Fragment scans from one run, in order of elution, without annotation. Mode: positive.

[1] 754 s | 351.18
[287.0106,5]
[291.0349,4]
[305.0840,13]
[306.0481,6]
[307.2118,5]
[314.0956,3]
[315.0396,18]
[332.2682,11]
[333.0685,100]
[334.1248,9]

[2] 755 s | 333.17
[255.2296,3]
[269.0790,3]
[273.1282,6]
[287.0725,11]
[288.3014,4]
[289.0507,5]
[297.1069,9]
[301.1388,6]
[315.0856,100]
[316.1489,6]

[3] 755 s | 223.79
[149.1578,5]
[163.0147,15]
[164.0270,9]
[164.9429,9]
[176.9899,15]
[178.0300,9]
[181.0695,13]
[195.0902,13]
[205.0775,100]
[206.0287,48]

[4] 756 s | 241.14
[165.0763,4]
[181.0129,12]
[182.9771,3]
[195.0139,6]
[197.1012,3]
[198.9891,4]
[205.0924,15]
[208.9509,3]
[213.1089,6]
[222.9892,100]

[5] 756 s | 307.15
[243.1749,5]
[247.0414,9]
[260.9818,13]
[263.1270,5]
[271.0584,12]
[275.0845,4]
[279.0794,6]
[288.1214,7]
[289.0230,100]
[290.0811,8]

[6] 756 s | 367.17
[303.0026,3]
[306.9862,3]
[321.1079,13]
[322.0041,6]
[323.1157,7]
[331.0972,19]
[335.1331,4]
[348.1319,20]
[349.0515,100]
[350.1216,23]

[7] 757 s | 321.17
[180.1416,27]
[181.1414,9]
[258.9305,7]
[261.0147,9]
[275.1436,15]
[285.0482,17]
[293.2498,7]
[303.0819,100]
[304.0803,8]
[321.1734,11]

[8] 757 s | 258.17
[198.0346,49]
[212.0761,16]
[213.0690,47]
[214.1600,12]
[215.0417,8]
[216.0259,21]
[230.1163,36]
[231.1793,9]
[240.1127,100]
[241.0504,97]

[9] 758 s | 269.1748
[140.9499,4]
[209.0363,9]
[223.0668,14]
[225.0121,4]
[227.0336,6]
[233.0660,14]
[241.0637,11]
[251.0446,100]
[251.9346,5]
[269.1782,14]

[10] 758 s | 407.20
[291.1372,4]
[343.0764,6]
[345.0015,7]
[360.9939,18]
[362.0986,8]
[363.0671,10]
[371.0867,24]
[388.1425,8]
[389.0248,100]
[390.0402,16]

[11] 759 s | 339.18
[275.1827,6]
[279.0792,7]
[293.0930,14]
[294.1289,11]
[295.1335,7]
[297.0465,5]
[303.0772,16]
[311.0616,12]
[321.0324,100]
[322.1805,14]

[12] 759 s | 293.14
[229.1365,5]
[231.1591,3]
[233.1648,8]
[247.0270,17]
[248.1787,6]
[257.1589,11]
[265.1657,13]
[274.1268,11]
[275.0493,100]
[276.0779,7]

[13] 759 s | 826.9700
[581.2964,15]
[746.2315,13]
[764.1785,25]
[782.4646,24]
[790.2614,17]
[790.9362,15]
[805.2929,12]
[808.2061,100]
[809.1399,82]
[810.0357,14]

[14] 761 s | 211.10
[147.1931,5]
[149.0266,100]
[151.0067,16]
[153.0142,5]
[164.9790,7]
[168.9813,13]
[174.9136,4]
[183.0526,8]
[193.0096,86]
[193.8921,4]

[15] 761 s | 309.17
[245.0867,7]
[249.0020,8]
[263.1319,11]
[264.1504,7]
[265.1089,6]
[273.0341,11]
[281.1458,7]
[290.2932,21]
[291.1067,100]
[292.0561,8]

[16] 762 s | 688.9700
[560.2485,10]
[634.1667,8]
[641.6976,7]
[643.3268,7]
[645.2703,15]
[652.0599,16]
[652.7820,19]
[656.7720,7]
[670.0860,73]
[671.0743,100]

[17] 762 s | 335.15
[271.1748,10]
[273.2825,3]
[275.0709,6]
[289.1077,10]
[290.0891,7]
[291.1003,5]
[299.1807,15]
[307.0294,6]
[317.0728,100]
[318.1187,5]

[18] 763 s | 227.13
[167.0085,12]
[167.9424,10]
[169.0218,6]
[180.9867,20]
[185.0245,8]
[191.0709,18]
[194.9653,5]
[199.0535,21]
[209.0103,100]
[210.0146,9]

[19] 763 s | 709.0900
[610.2744,7]
[633.3210,7]
[647.0585,11]
[664.8823,8]
[670.3369,6]
[672.1619,5]
[673.4276,7]
[690.1937,38]
[691.1997,100]
[692.0233,7]

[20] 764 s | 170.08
[85.9440,8]
[97.9266,4]
[109.9371,19]
[110.8993,10]
[124.0339,21]
[125.9707,7]
[127.9200,83]
[142.1032,12]
[151.9862,100]
[153.0009,7]

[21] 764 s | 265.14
[183.0252,3]
[186.9473,3]
[205.0600,12]
[209.0520,3]
[219.0464,13]
[223.0481,11]
[229.1582,7]
[237.1906,9]
[247.0130,100]
[248.0032,6]

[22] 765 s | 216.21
[156.1244,6]
[170.2213,7]
[171.0835,11]
[172.1697,5]
[174.1597,6]
[175.0665,6]
[187.1833,5]
[188.1260,22]
[198.0936,100]
[199.0077,68]

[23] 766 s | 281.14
[221.0216,8]
[223.0918,6]
[234.9641,17]
[237.1579,5]
[239.2124,17]
[245.0431,14]
[253.0478,6]
[262.1307,5]
[263.0659,100]
[264.0703,5]

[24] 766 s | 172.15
[71.9189,16]
[72.8831,5]
[88.9447,100]
[89.8861,63]
[125.9935,8]
[130.0627,12]
[130.9603,5]
[137.1149,4]
[154.0432,26]
[154.9123,4]

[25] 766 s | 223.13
[144.9746,4]
[148.9420,4]
[162.9937,18]
[165.0419,6]
[167.0661,3]
[177.0430,23]
[178.9910,6]
[181.0063,9]
[195.1312,9]
[205.0230,100]

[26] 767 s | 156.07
[96.0180,7]
[98.9661,16]
[99.9897,18]
[109.9754,28]
[111.0661,7]
[113.8933,100]
[126.0838,5]
[127.9822,12]
[137.9739,80]
[138.9600,6]

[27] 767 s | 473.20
[327.1191,18]
[345.1088,100]
[346.2352,16]
[426.2281,7]
[427.1194,10]
[429.2480,10]
[437.1624,18]
[454.1678,40]
[455.0555,100]
[456.0999,24]

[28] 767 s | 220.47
[161.0772,11]
[174.0970,17]
[175.0450,15]
[177.1185,8]
[178.0944,14]
[178.9845,16]
[192.1888,22]
[193.0093,15]
[202.1041,100]
[203.0346,78]

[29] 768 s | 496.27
[173.0041,55]
[305.0764,29]
[323.0424,29]
[433.0826,81]
[450.1262,14]
[451.0938,23]
[460.1447,14]
[461.0876,20]
[478.1174,100]
[479.0491,58]

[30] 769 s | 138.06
[68.8976,19]
[80.9649,2]
[81.9333,10]
[96.0209,100]
[96.9519,29]
[110.0211,45]
[111.0993,7]
[119.9573,37]
[120.9810,14]
[123.1669,6]

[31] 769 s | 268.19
[205.1085,12]
[206.1532,7]
[208.1867,17]
[210.1597,7]
[222.0584,21]
[223.0463,80]
[226.0597,7]
[240.1987,12]
[250.0025,100]
[251.0102,35]

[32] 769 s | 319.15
[255.0622,6]
[259.0540,6]
[273.0496,14]
[274.1477,7]
[275.0237,5]
[283.1140,16]
[287.0264,6]
[291.2564,7]
[301.1006,100]
[301.9704,5]

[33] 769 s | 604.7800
[476.3410,10]
[542.0447,9]
[550.3784,10]
[558.0491,9]
[559.1257,16]
[560.1899,13]
[568.1703,16]
[569.0636,28]
[586.0765,91]
[587.0898,100]

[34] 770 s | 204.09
[125.9586,51]
[138.0366,10]
[144.0329,6]
[158.0708,6]
[161.9997,3]
[167.9180,33]
[176.0557,11]
[186.0262,100]
[187.0400,4]
[189.0125,4]

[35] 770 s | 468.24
[173.0942,14]
[323.1793,18]
[421.0379,6]
[422.9839,8]
[425.2110,6]
[432.1271,10]
[433.0050,65]
[449.0981,23]
[450.1428,93]
[451.0471,100]

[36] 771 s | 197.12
[123.0343,9]
[135.0404,8]
[137.0159,7]
[139.0547,10]
[150.9892,17]
[154.9791,25]
[161.0879,11]
[169.0352,10]
[178.9832,100]
[179.9921,6]

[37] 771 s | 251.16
[173.0716,4]
[174.9713,4]
[187.0873,7]
[189.1264,10]
[190.9786,7]
[205.0299,14]
[209.0243,4]
[214.9866,15]
[223.1113,8]
[233.0785,100]

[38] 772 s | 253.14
[113.0403,4]
[123.0173,6]
[188.9825,5]
[193.0316,6]
[195.0399,16]
[207.0822,11]
[210.9815,6]
[217.0427,10]
[225.0276,13]
[234.9969,100]

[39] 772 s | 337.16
[259.1825,4]
[273.0243,7]
[275.0048,8]
[277.2213,5]
[291.1115,16]
[301.0340,17]
[309.1189,7]
[318.3110,9]
[319.1098,100]
[320.1361,9]

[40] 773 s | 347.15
[174.0980,13]
[214.0776,12]
[283.2080,6]
[301.0475,16]
[302.0712,4]
[303.1345,6]
[311.1037,11]
[328.1855,13]
[329.0254,100]
[330.0751,9]

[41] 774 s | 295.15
[233.0234,5]
[237.0579,7]
[249.2538,12]
[250.0948,6]
[251.0258,7]
[259.2841,15]
[263.0719,4]
[276.0780,4]
[276.9867,100]
[278.0918,9]

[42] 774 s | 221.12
[137.0409,8]
[161.0125,12]
[165.0205,8]
[175.0586,21]
[178.9918,17]
[192.9270,11]
[203.0269,70]
[204.0463,9]
[206.0554,8]
[221.1172,100]

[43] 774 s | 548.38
[390.2704,24]
[430.2738,13]
[494.3685,8]
[502.0513,3]
[504.1923,6]
[512.3854,44]
[513.2919,6]
[530.2991,100]
[531.0971,16]
[531.6505,4]

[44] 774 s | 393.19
[217.1119,6]
[261.0834,7]
[305.2460,12]
[331.1300,5]
[347.1374,12]
[348.0765,5]
[349.0772,12]
[356.9485,15]
[365.0726,7]
[375.0782,100]

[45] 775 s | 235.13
[106.9413,8]
[122.9528,29]
[147.0135,17]
[160.9857,21]
[175.0857,13]
[179.0502,19]
[188.9891,21]
[193.0657,10]
[207.1981,10]
[217.0795,100]

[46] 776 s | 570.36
[414.1653,16]
[454.3064,11]
[494.2806,4]
[516.3761,8]
[525.1477,3]
[534.3524,42]
[535.1315,5]
[551.4197,5]
[552.3270,100]
[553.2551,16]

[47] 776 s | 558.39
[314.1604,11]
[399.3395,9]
[409.2126,10]
[427.1602,52]
[514.2456,13]
[522.1165,16]
[522.7191,15]
[540.1153,100]
[541.1754,35]
[549.2975,18]

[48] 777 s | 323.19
[245.1777,4]
[259.1927,4]
[263.0591,5]
[265.1710,3]
[277.0600,13]
[278.0123,5]
[279.2237,4]
[287.0905,13]
[305.0486,100]
[306.0037,8]

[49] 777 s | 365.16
[233.1076,8]
[301.1776,6]
[305.1860,5]
[311.0667,4]
[319.1270,10]
[321.0433,7]
[329.1489,18]
[346.2716,16]
[347.1040,100]
[348.1346,7]

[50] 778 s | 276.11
[188.1965,5]
[202.1058,6]
[216.0681,9]
[217.1060,5]
[230.1987,23]
[231.2376,5]
[233.9524,7]
[248.1675,20]
[258.1183,100]
[259.1010,14]

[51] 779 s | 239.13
[164.9314,3]
[175.0724,4]
[179.1743,8]
[193.0067,16]
[195.0361,6]
[197.0703,6]
[203.0703,12]
[211.1543,4]
[220.9850,100]
[222.0861,9]

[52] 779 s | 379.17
[287.0557,4]
[315.0425,6]
[317.0628,5]
[319.0654,4]
[333.0677,15]
[335.0484,5]
[343.1503,16]
[360.2392,8]
[361.1231,100]
[362.0550,10]

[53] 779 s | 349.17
[156.0709,8]
[174.1569,46]
[175.1258,46]
[214.1558,36]
[215.1517,77]
[216.1422,9]
[303.0454,16]
[313.1334,23]
[331.1047,100]
[332.1695,8]

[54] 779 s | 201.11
[145.1760,6]
[151.0256,7]
[155.1253,5]
[157.1299,3]
[159.0929,8]
[159.9752,3]
[165.0526,3]
[169.1961,5]
[173.0219,12]
[182.9898,100]

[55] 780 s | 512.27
[172.9606,14]
[349.0656,11]
[367.0274,12]
[449.0747,4]
[468.0898,6]
[477.0269,100]
[493.4508,7]
[494.2172,44]
[495.0179,46]
[502.7719,4]

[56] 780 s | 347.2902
[113.9301,2]
[138.0806,2]
[156.1050,13]
[157.1109,3]
[174.1139,100]
[175.0982,22]
[214.1682,100]
[215.0916,38]
[330.1307,12]
[331.0059,3]

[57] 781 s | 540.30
[173.0385,36]
[349.0799,31]
[367.1472,22]
[433.1566,11]
[477.0229,71]
[494.9270,12]
[504.0766,12]
[504.8842,14]
[522.1061,100]
[523.0485,41]

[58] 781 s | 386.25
[323.2112,11]
[340.1745,7]
[341.1391,14]
[342.2143,7]
[344.1163,6]
[350.1470,8]
[350.9446,21]
[358.1662,10]
[368.1083,100]
[369.0220,34]

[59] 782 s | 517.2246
[371.1187,23]
[389.1659,100]
[390.1708,16]
[471.0910,5]
[480.7707,4]
[481.3330,5]
[498.2936,5]
[499.2014,46]
[500.0867,6]
[517.2244,13]

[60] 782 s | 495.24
[366.9918,4]
[433.3727,5]
[449.4186,7]
[450.3092,4]
[451.1919,8]
[459.1450,18]
[460.1207,3]
[477.0015,100]
[478.1791,17]
[486.2658,3]

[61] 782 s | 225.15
[135.0104,6]
[137.1235,6]
[147.0822,5]
[150.9088,4]
[164.8913,11]
[179.0391,46]
[183.0169,10]
[188.9613,8]
[197.1783,6]
[207.0758,100]

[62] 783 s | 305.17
[241.1233,6]
[245.0591,8]
[251.1570,5]
[259.1074,10]
[261.0911,5]
[269.1099,17]
[277.1729,7]
[286.1040,5]
[287.0352,100]
[287.9571,5]

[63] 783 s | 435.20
[371.1268,5]
[389.1108,15]
[390.1029,6]
[391.2013,6]
[399.1629,19]
[399.8740,4]
[407.1602,3]
[416.2432,17]
[417.0735,100]
[418.0275,7]

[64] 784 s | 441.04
[377.1413,10]
[379.2090,9]
[381.2030,10]
[395.1512,18]
[396.3116,8]
[397.3066,13]
[405.1082,35]
[422.1642,51]
[423.1117,100]
[424.1240,11]

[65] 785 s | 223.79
[163.1469,17]
[163.9348,6]
[164.9984,9]
[177.1062,16]
[178.0508,11]
[179.2025,6]
[180.9358,8]
[195.0475,7]
[205.0431,100]
[206.1071,35]

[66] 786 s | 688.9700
[626.4087,8]
[634.2957,10]
[644.3744,10]
[645.0889,10]
[652.2869,23]
[653.2606,15]
[656.1254,10]
[669.6680,12]
[670.2256,85]
[671.2429,100]

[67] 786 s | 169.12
[99.0470,3]
[109.0431,19]
[109.8774,2]
[111.0018,5]
[123.0776,4]
[124.9082,4]
[126.8380,11]
[140.9412,4]
[150.9337,100]
[152.0345,3]

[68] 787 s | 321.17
[228.9419,3]
[257.1947,6]
[261.0876,5]
[275.0794,17]
[277.0718,5]
[285.1498,15]
[289.0645,6]
[292.9988,6]
[303.0679,100]
[304.0758,6]

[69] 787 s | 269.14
[169.0206,5]
[197.0652,4]
[209.1411,6]
[211.0656,4]
[223.0339,14]
[225.0616,5]
[227.0871,10]
[233.0626,11]
[241.0420,11]
[251.0464,100]

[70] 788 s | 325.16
[265.1341,11]
[268.1275,41]
[269.1680,41]
[279.2381,12]
[280.2110,6]
[281.1122,7]
[289.1289,18]
[297.1114,10]
[307.0350,100]
[308.0814,12]

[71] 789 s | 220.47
[161.0666,16]
[162.0427,13]
[174.0814,22]
[175.0562,27]
[178.0647,20]
[179.0909,16]
[192.0514,16]
[193.0410,20]
[202.0555,100]
[203.0007,95]

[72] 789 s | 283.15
[173.1074,6]
[223.2276,8]
[237.1450,13]
[239.0707,8]
[240.9333,8]
[247.1055,15]
[250.9493,4]
[255.1307,10]
[265.0541,100]
[266.1270,4]

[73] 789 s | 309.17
[221.0847,4]
[249.0808,7]
[263.1552,11]
[264.1134,4]
[265.1448,5]
[273.1816,17]
[281.1060,5]
[290.2414,9]
[291.1174,100]
[292.0398,8]

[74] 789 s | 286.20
[226.1285,100]
[226.9087,4]
[239.9882,8]
[241.1180,9]
[242.0794,4]
[244.0227,3]
[250.1519,4]
[258.0618,6]
[268.0302,28]
[268.9967,11]

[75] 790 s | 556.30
[173.1434,15]
[393.1989,11]
[411.2002,23]
[477.1419,11]
[512.1342,11]
[520.1374,16]
[521.0810,100]
[537.2128,16]
[538.1093,75]
[539.0561,52]

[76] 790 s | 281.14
[217.1117,6]
[221.0443,9]
[222.9896,5]
[235.1283,23]
[239.1304,7]
[245.0829,19]
[253.1616,9]
[262.2167,6]
[263.1270,100]
[264.0631,5]

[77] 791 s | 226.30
[166.1743,16]
[180.1547,13]
[182.2151,5]
[184.1878,5]
[184.9685,7]
[190.1328,9]
[194.1760,8]
[198.0143,9]
[208.0338,100]
[209.0243,31]

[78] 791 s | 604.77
[522.9329,7]
[542.0078,7]
[542.8256,6]
[543.4780,11]
[550.2992,8]
[560.1169,12]
[561.3064,13]
[569.0552,15]
[586.2097,100]
[587.2109,56]

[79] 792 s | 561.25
[415.2050,37]
[433.2534,100]
[434.2523,14]
[499.1632,9]
[517.3474,13]
[525.0113,16]
[542.1815,15]
[543.1469,70]
[544.2625,18]
[551.9327,6]

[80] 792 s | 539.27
[411.0864,8]
[475.0149,4]
[493.2532,4]
[494.9372,4]
[502.3975,7]
[503.2000,13]
[520.2831,21]
[521.0962,100]
[522.1870,15]
[529.9390,7]

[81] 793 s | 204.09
[125.9613,57]
[137.9303,8]
[144.0040,12]
[159.0408,11]
[161.9721,10]
[167.8953,33]
[172.0545,16]
[176.0001,18]
[185.9838,100]
[187.0098,16]

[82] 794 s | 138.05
[68.9014,8]
[84.0801,7]
[94.9005,12]
[96.9128,47]
[109.0067,37]
[109.9679,100]
[119.9650,77]
[121.0296,14]
[123.1231,2]

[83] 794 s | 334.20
[110.8718,13]
[233.0356,92]
[288.1114,12]
[289.0838,11]
[290.1744,5]
[298.0680,5]
[302.1902,8]
[306.1873,9]
[316.1356,100]
[317.0357,14]

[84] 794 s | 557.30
[173.0759,19]
[305.1816,7]
[393.0852,13]
[411.0508,17]
[477.2032,11]
[521.0927,100]
[522.0741,43]
[537.9997,8]
[539.0022,80]
[539.9465,38]

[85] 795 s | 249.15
[145.0350,14]
[163.1935,10]
[171.0232,7]
[175.0633,8]
[185.1108,21]
[189.0309,25]
[203.0771,26]
[213.0703,11]
[221.0755,6]
[231.0444,100]

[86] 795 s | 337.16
[273.2184,5]
[276.1176,5]
[277.2746,5]
[291.1907,14]
[293.2295,5]
[294.1543,9]
[295.1573,5]
[301.1136,12]
[319.0900,100]
[320.0773,6]

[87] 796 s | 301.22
[138.1019,5]
[174.0813,8]
[240.1304,100]
[241.1776,48]
[255.1887,4]
[257.1426,3]
[258.9998,6]
[265.1436,5]
[273.0188,3]
[283.0525,25]

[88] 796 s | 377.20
[313.0662,8]
[315.1075,5]
[317.2051,4]
[331.0323,16]
[333.0387,6]
[341.1118,13]
[345.1404,5]
[358.2280,16]
[359.1095,100]
[360.1007,13]

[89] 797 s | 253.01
[106.9610,55]
[125.0093,13]
[193.1759,9]
[194.8836,5]
[207.1086,16]
[210.9708,5]
[217.1165,10]
[225.1851,6]
[234.1552,25]
[234.9762,100]

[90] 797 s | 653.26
[458.2308,6]
[514.1118,13]
[532.1147,22]
[591.1829,9]
[592.2784,6]
[609.0525,7]
[617.2057,20]
[634.4856,9]
[635.2090,100]
[636.2584,16]

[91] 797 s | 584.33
[261.1377,14]
[305.1894,23]
[411.1445,12]
[521.1993,100]
[538.9203,17]
[548.0986,8]
[549.1093,11]
[565.3157,8]
[566.1823,53]
[567.1391,25]

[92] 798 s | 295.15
[231.0977,5]
[235.1034,8]
[249.0076,16]
[251.0655,6]
[259.1570,10]
[265.0920,6]
[267.0305,10]
[276.2618,12]
[277.0888,100]
[277.9932,7]

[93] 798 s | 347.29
[156.0303,12]
[174.1045,98]
[214.1211,100]
[284.9448,2]
[301.1463,6]
[303.2022,2]
[311.1052,8]
[319.1018,3]
[329.0716,46]
[330.0713,5]

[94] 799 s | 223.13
[151.0012,5]
[159.0623,12]
[163.0696,17]
[165.1351,6]
[177.0319,28]
[181.0475,7]
[187.0518,6]
[195.0474,8]
[205.0515,100]
[206.2303,6]

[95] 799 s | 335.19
[257.0196,4]
[271.1893,5]
[273.0944,4]
[275.0595,5]
[289.1534,17]
[290.0265,4]
[299.0389,18]
[307.2011,4]
[317.0300,100]
[318.1998,4]

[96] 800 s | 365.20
[260.0654,11]
[301.2081,5]
[305.2202,4]
[319.0840,21]
[320.2021,5]
[321.0724,5]
[329.0923,20]
[346.1847,7]
[347.1107,100]
[348.1460,13]

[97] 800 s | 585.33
[521.2770,62]
[522.1551,59]
[539.0195,18]
[540.9192,18]
[548.7288,16]
[549.2845,22]
[566.4534,20]
[567.1649,100]
[568.2245,35]
[575.8745,15]

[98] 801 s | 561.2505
[327.1562,17]
[345.2022,31]
[415.1754,24]
[433.1538,100]
[434.1564,21]
[473.2057,45]
[526.1674,20]
[543.3259,47]
[544.1523,71]
[545.2104,40]

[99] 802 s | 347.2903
[156.0815,11]
[157.0474,3]
[174.0971,100]
[175.0872,25]
[214.2030,95]
[215.1393,30]
[302.0202,1]
[330.1278,10]
[331.0883,2]

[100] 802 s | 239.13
[110.9738,5]
[177.0639,3]
[179.0521,12]
[193.0647,18]
[195.0094,5]
[196.9950,5]
[203.1252,6]
[211.0569,4]
[221.0156,100]
[221.9766,6]

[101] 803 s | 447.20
[383.2687,6]
[385.0931,9]
[393.1566,9]
[401.0730,8]
[402.1434,7]
[403.3607,6]
[411.1667,25]
[428.2110,14]
[429.1429,100]
[430.0894,17]

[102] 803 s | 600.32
[261.1968,18]
[437.1212,21]
[455.1748,24]
[477.2935,13]
[521.2769,33]
[556.0437,11]
[564.5958,37]
[565.1877,100]
[582.2272,94]
[583.1129,41]

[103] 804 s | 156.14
[59.9666,2]
[85.9977,100]
[95.9000,6]
[96.9333,2]
[99.9278,6]
[109.9435,17]
[113.9154,44]
[127.9907,10]
[137.9015,36]
[138.9324,3]

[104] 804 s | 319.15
[231.0365,4]
[245.0722,5]
[255.1470,7]
[259.0824,6]
[273.0549,19]
[277.0347,5]
[283.2295,13]
[286.9702,4]
[291.1302,7]
[301.0626,100]

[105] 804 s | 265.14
[201.1539,4]
[205.0454,9]
[219.0808,18]
[220.9879,5]
[223.0801,5]
[229.1436,11]
[233.1385,4]
[237.0772,9]
[247.0439,100]
[248.1732,5]

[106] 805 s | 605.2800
[459.1409,55]
[460.1602,14]
[477.1090,83]
[478.2343,25]
[517.2616,12]
[561.4067,17]
[569.1071,12]
[586.3837,8]
[587.1409,100]
[588.2625,20]

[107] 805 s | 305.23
[154.9758,4]
[233.1394,5]
[241.1302,5]
[245.2358,8]
[251.2211,7]
[259.0896,10]
[261.0646,6]
[269.2080,100]
[286.9998,88]
[288.1060,6]

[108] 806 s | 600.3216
[437.1855,15]
[509.0085,9]
[521.0885,11]
[522.2646,17]
[557.2402,10]
[565.1602,41]
[566.0555,23]
[583.0832,100]
[584.1136,30]
[591.9058,8]

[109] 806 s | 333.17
[251.1377,4]
[269.0502,7]
[271.2777,4]
[273.2553,5]
[286.9698,14]
[289.1303,8]
[297.0659,15]
[305.3803,3]
[315.0526,100]
[316.0577,6]

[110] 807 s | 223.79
[163.0895,24]
[164.1209,7]
[164.9719,11]
[177.0489,27]
[178.1094,16]
[179.0970,10]
[181.0983,10]
[195.0692,14]
[205.0717,100]
[206.0293,52]

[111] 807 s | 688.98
[561.0325,7]
[607.3212,6]
[642.2941,13]
[644.1865,8]
[645.1795,8]
[646.0410,7]
[652.3769,21]
[653.0490,19]
[670.0803,75]
[671.0653,100]

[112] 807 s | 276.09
[204.0837,70]
[218.1505,8]
[230.1275,22]
[232.1305,11]
[233.1100,76]
[234.0130,16]
[248.1304,12]
[257.1343,8]
[258.0289,100]
[259.0408,7]

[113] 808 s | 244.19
[184.1741,3]
[198.1768,6]
[199.1540,6]
[201.1008,4]
[202.0524,6]
[208.0484,7]
[211.9926,4]
[216.0836,9]
[226.0603,100]
[227.1044,18]

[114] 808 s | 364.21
[110.9115,19]
[161.0081,8]
[202.0286,7]
[232.9814,100]
[318.1367,18]
[319.2807,8]
[328.1029,12]
[345.1503,16]
[346.1991,100]
[347.0525,22]

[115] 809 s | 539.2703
[477.1793,7]
[478.2023,7]
[487.1143,6]
[496.2762,8]
[504.1321,17]
[505.0575,13]
[521.1686,10]
[522.1144,100]
[523.0472,25]
[530.7032,9]

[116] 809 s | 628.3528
[261.2167,16]
[349.1782,37]
[433.3052,11]
[477.0648,18]
[521.1439,14]
[565.2873,100]
[583.0592,11]
[592.1938,10]
[610.1387,71]
[611.1233,24]

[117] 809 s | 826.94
[746.1401,15]
[764.3539,8]
[782.2985,8]
[783.3040,24]
[790.1288,20]
[790.9395,13]
[807.7908,12]
[808.3863,100]
[809.2049,23]
[810.2754,9]

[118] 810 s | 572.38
[414.2472,3]
[454.2163,22]
[510.3837,2]
[518.3238,5]
[527.2363,3]
[536.3033,29]
[537.6040,3]
[553.4875,4]
[554.3455,100]
[555.1483,23]

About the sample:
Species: Spheciospongia vesparium
Instrument: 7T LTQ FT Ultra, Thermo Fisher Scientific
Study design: Dissolved organic matter in reef seawater was profiled to test how sponge metabolism changes its composition. Seawater entering (inhalant) and exiting (exhalent) two Caribbean sponge species was compared with off reef seawater.
This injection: method: reverse phase LC, positive ESI, FT-ICR; treatment: exhalent seawater; setting: near-shore hard bottom reef; material: seawater dissolved organic matter extract
Study: MetaboLights MTBLS281 - GNPS Sponge exhalent seawater contains a unique chemical profile of dissolved organic matter
